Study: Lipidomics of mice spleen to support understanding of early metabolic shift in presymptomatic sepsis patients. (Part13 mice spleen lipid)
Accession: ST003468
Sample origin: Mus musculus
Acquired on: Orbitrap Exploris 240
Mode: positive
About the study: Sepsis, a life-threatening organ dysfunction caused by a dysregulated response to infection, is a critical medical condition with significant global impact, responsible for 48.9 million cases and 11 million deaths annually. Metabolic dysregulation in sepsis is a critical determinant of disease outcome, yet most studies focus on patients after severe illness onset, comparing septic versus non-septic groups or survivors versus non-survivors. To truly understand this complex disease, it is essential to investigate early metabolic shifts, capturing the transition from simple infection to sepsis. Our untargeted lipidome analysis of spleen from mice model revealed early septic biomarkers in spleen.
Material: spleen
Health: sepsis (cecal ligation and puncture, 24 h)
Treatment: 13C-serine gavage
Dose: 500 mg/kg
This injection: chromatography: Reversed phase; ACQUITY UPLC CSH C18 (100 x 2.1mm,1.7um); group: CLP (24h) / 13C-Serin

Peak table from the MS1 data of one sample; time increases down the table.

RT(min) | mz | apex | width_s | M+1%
12.09 | 1040.298 | 4.7e5 | 14 | -
12.12 | 778.575 | 1.8e6 | 14 | 55
12.12 | 1012.268 | 1.6e6 | 11 | 88
12.12 | 1041.299 | 4.9e5 | 15 | 90
12.13 | 1008.165 | 2.2e5 | 11 | -
12.14 | 782.569 | 4.4e5 | 13 | 52
12.15 | 1005.167 | 3.5e5 | 12 | 96
12.15 | 848.654 | 3.0e5 | 16 | 57
12.16 | 1026.281 | 5.0e5 | 12 | 88
12.16 | 728.560 | 4.1e5 | 22 | -
12.16 | 704.559 | 2.6e5 | 18 | -
12.16 | 800.556 | 2.1e5 | 13 | 46
12.18 | 936.270 | 2.1e5 | 9 | 82
12.20 | 908.239 | 1.4e6 | 11 | 84
12.21 | 784.582 | 5.6e5 | 15 | 47
12.22 | 1049.203 | 3.0e5 | 12 | -
12.23 | 1046.203 | 1.8e6 | 13 | 63
12.23 | 1072.234 | 3.8e5 | 12 | 89
12.25 | 1100.266 | 7.2e5 | 12 | 103
12.26 | 1044.203 | 1.9e6 | 13 | 96
12.26 | 1048.201 | 6.9e5 | 13 | -
12.29 | 610.221 | 1.1e6 | 13 | -
12.29 | 740.265 | 6.4e5 | 11 | 70
12.30 | 612.219 | 4.3e5 | 11 | 40
12.32 | 611.221 | 5.8e5 | 13 | -
12.32 | 1134.254 | 4.3e5 | 11 | 110
12.34 | 1190.315 | 2.5e5 | 13 | 112
12.40 | 834.259 | 3.1e5 | 17 | -
12.44 | 835.260 | 2.5e5 | 14 | -
12.44 | 836.258 | 2.3e5 | 17 | -
12.54 | 948.361 | 1.4e6 | 12 | 89
12.54 | 668.263 | 8.9e5 | 11 | 64
12.54 | 833.651 | 6.1e5 | 12 | 53
12.54 | 938.283 | 3.1e5 | 9 | 81
12.54 | 811.599 | 2.0e5 | 26 | -
12.55 | 920.330 | 1.9e6 | 12 | 85
12.55 | 755.578 | 7.7e5 | 12 | 34
12.55 | 899.295 | 4.2e5 | 10 | 30
12.55 | 1074.233 | 3.2e5 | 13 | 54
12.55 | 919.309 | 3.0e5 | 10 | -
12.56 | 728.559 | 1.2e6 | 12 | 45
12.56 | 1103.265 | 3.7e5 | 11 | 59
12.56 | 634.541 | 2.2e5 | 11 | -
12.56 | 817.211 | 2.1e5 | 5 | 58
12.57 | 355.070 | 2.8e5 | 14 | -
12.57 | 299.062 | 2.6e5 | 15 | 32
12.57 | 894.204 | 2.1e5 | 10 | -
12.57 | 894.412 | 1.9e5 | 12 | -
12.58 | 813.675 | 2.2e6 | 12 | 22
12.58 | 754.575 | 1.4e6 | 13 | -
12.58 | 933.324 | 5.5e5 | 12 | -
12.58 | 1100.266 | 5.3e5 | 12 | 102
12.58 | 1072.234 | 3.0e5 | 12 | -
12.58 | 816.215 | 2.5e5 | 8 | -
12.58 | 925.327 | 2.1e5 | 9 | -
12.59 | 202.078 | 1.1e6 | 16 | 15
12.59 | 934.331 | 6.6e5 | 12 | 82
12.59 | 350.892 | 2.2e5 | 151 | -
12.61 | 815.213 | 2.5e5 | 12 | -
12.62 | 810.599 | 5.9e5 | 24 | 35
12.62 | 203.086 | 2.3e5 | 14 | -
12.63 | 1073.237 | 2.4e5 | 14 | -
12.65 | 785.653 | 8.3e5 | 14 | 53
12.66 | 913.233 | 4.6e5 | 14 | 47
12.68 | 780.591 | 3.2e5 | 12 | -
12.68 | 936.267 | 2.1e5 | 3 | 62
12.69 | 964.301 | 8.1e5 | 10 | 87
12.70 | 968.302 | 2.1e5 | 10 | 53
12.74 | 781.593 | 1.9e5 | 15 | -
12.75 | 1017.265 | 3.1e5 | 11 | -
12.77 | 1030.283 | 2.4e5 | 12 | -
12.78 | 991.183 | 2.5e5 | 12 | -
12.79 | 990.188 | 1.9e5 | 12 | -
12.80 | 1008.166 | 2.6e5 | 12 | -
12.81 | 818.279 | 8.4e5 | 12 | -
12.81 | 741.195 | 8.0e5 | 11 | 69
12.81 | 990.239 | 3.3e5 | 13 | -
12.82 | 1011.252 | 1.9e5 | 14 | -
12.84 | 718.295 | 4.5e5 | 12 | 35
12.85 | 819.280 | 6.0e5 | 11 | 82
12.85 | 819.569 | 2.1e5 | 13 | -
12.88 | 818.565 | 4.2e5 | 13 | -
12.89 | 665.536 | 2.2e5 | 13 | 46
12.95 | 639.640 | 3.9e5 | 11 | -
12.96 | 549.544 | 2.4e5 | 11 | -
12.98 | 566.551 | 1.1e6 | 11 | 41
12.98 | 588.533 | 5.0e5 | 11 | 41
12.99 | 548.540 | 6.0e5 | 11 | -
13.03 | 864.648 | 1.1e6 | 16 | 60
13.03 | 838.633 | 1.1e6 | 13 | 57
13.06 | 1005.167 | 8.6e5 | 7 | -
13.06 | 798.638 | 2.5e5 | 11 | 56
13.07 | 1026.283 | 1.2e6 | 7 | 98
13.07 | 1006.167 | 9.1e5 | 7 | 90
13.07 | 990.188 | 6.7e5 | 7 | 99
13.07 | 989.188 | 6.7e5 | 6 | -
13.07 | 967.210 | 4.8e5 | 6 | -
13.07 | 970.208 | 3.2e5 | 7 | -
13.09 | 1072.234 | 6.7e5 | 6 | 84
13.09 | 1086.249 | 3.3e5 | 7 | 94
